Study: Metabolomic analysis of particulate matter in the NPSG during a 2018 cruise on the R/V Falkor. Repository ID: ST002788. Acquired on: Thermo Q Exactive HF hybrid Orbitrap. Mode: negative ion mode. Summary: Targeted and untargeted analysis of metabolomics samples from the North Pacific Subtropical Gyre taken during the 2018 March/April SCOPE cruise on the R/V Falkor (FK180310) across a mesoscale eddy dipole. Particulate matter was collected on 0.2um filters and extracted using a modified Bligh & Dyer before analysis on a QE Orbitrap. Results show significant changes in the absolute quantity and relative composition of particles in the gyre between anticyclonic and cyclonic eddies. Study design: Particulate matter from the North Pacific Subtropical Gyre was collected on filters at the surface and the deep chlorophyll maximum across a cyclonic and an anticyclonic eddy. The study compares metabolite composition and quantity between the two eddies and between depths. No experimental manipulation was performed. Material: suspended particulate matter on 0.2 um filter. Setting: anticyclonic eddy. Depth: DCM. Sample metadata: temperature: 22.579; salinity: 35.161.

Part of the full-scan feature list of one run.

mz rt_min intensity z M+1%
61.987 0.08 6.4e6 - -
61.988 0.08 3.1e6 - -
311.169 0.13 8.3e6 1 19
325.184 0.13 5.5e6 1 19
297.153 0.13 3.1e6 1 17
255.233 0.14 2.3e7 1 17
283.264 0.14 2.3e7 1 20
228.932 0.14 1.2e7 - -
294.904 0.14 6.2e6 - -
334.896 0.14 4.5e6 - -
268.925 0.14 1.5e6 - -
281.249 0.14 1.0e6 - -
242.176 0.14 8.1e5 - -
162.959 0.16 1.3e7 - -
188.939 0.16 8.7e6 - -
96.959 0.16 2.2e6 - -
75.008 0.16 1.6e6 - -
80.011 0.16 1.5e6 - -
80.964 0.16 1.4e6 - -
89.023 0.16 1.3e6 - -
157.123 0.16 1.1e6 - -
165.019 0.16 9.0e5 - -
121.028 0.16 8.9e5 - -
180.957 0.16 7.3e5 - -
184.967 0.17 9.9e5 - -
114.935 0.17 7.7e5 - -
116.927 0.19 3.0e6 - -
248.973 0.20 3.7e7 1 2
60.008 0.23 2.1e6 - -
132.056 0.25 1.2e6 - -
60.992 0.27 6.0e8 1 0
106.040 0.27 8.5e6 1 4
107.035 0.27 2.0e6 - -
109.040 0.27 1.8e6 - -
91.029 0.27 1.0e6 - -
65.013 0.27 1.0e6 - -
76.969 0.27 9.5e5 - -
82.040 0.27 8.9e5 - -
92.024 0.27 8.5e5 - -
68.013 0.27 7.3e5 - -
194.905 0.31 1.0e6 - -
83.024 0.33 2.7e6 - -
60.983 0.33 1.3e6 - -
82.029 0.33 7.3e5 - -
61.995 0.42 9.0e6 - -
107.035 0.50 1.9e6 - -
132.056 0.50 1.1e6 - -
91.029 0.50 7.5e5 - -
106.040 0.59 4.3e6 - -
61.001 0.59 1.2e6 - -
62.996 0.74 6.8e6 - -
83.024 0.76 9.6e5 - -
106.040 0.90 7.5e6 - -
107.035 0.90 2.7e6 - -
83.024 0.90 1.9e6 - -
109.040 0.90 1.5e6 - -
132.056 0.90 1.1e6 - -
145.050 0.90 1.0e6 - -
76.969 0.93 1.0e6 - -
60.983 0.97 1.0e6 - -
107.035 1.00 1.8e6 - -
60.983 1.05 1.1e6 - -
83.024 1.11 1.6e6 - -
61.115 1.25 7.3e5 - -
107.035 1.29 1.6e6 - -
60.967 1.40 8.1e5 - -
132.056 1.46 1.0e6 - -
60.983 1.48 1.1e6 - -
106.040 1.55 6.5e6 1 6
107.035 1.55 1.9e6 - -
83.024 1.55 1.6e6 - -
109.040 1.55 1.2e6 - -
199.170 1.55 9.4e5 - -
91.029 1.55 7.6e5 - -
60.983 1.57 1.2e6 - -
212.075 1.63 3.0e7 1 11
61.001 1.63 1.2e6 - -
157.123 1.67 1.7e6 1 10
171.138 1.67 1.0e6 - -
143.107 1.75 8.9e5 - -
60.983 1.89 1.1e6 - -
60.983 1.98 1.0e6 - -
106.040 2.01 8.1e6 1 5
83.024 2.01 2.7e6 - -
107.035 2.01 2.5e6 - -
109.040 2.01 1.9e6 - -
115.075 2.01 1.3e6 - -
132.056 2.01 1.2e6 - -
145.051 2.01 1.1e6 - -
91.029 2.01 1.1e6 - -
92.024 2.01 9.6e5 - -
68.013 2.01 8.1e5 - -
82.040 2.01 8.1e5 - -
82.029 2.01 7.7e5 - -
65.013 2.01 7.5e5 - -
277.129 2.02 1.7e6 - -
60.983 2.04 1.1e6 - -
289.130 2.04 9.9e5 1 24
259.119 2.04 8.8e5 - -
203.092 2.07 7.3e5 - -
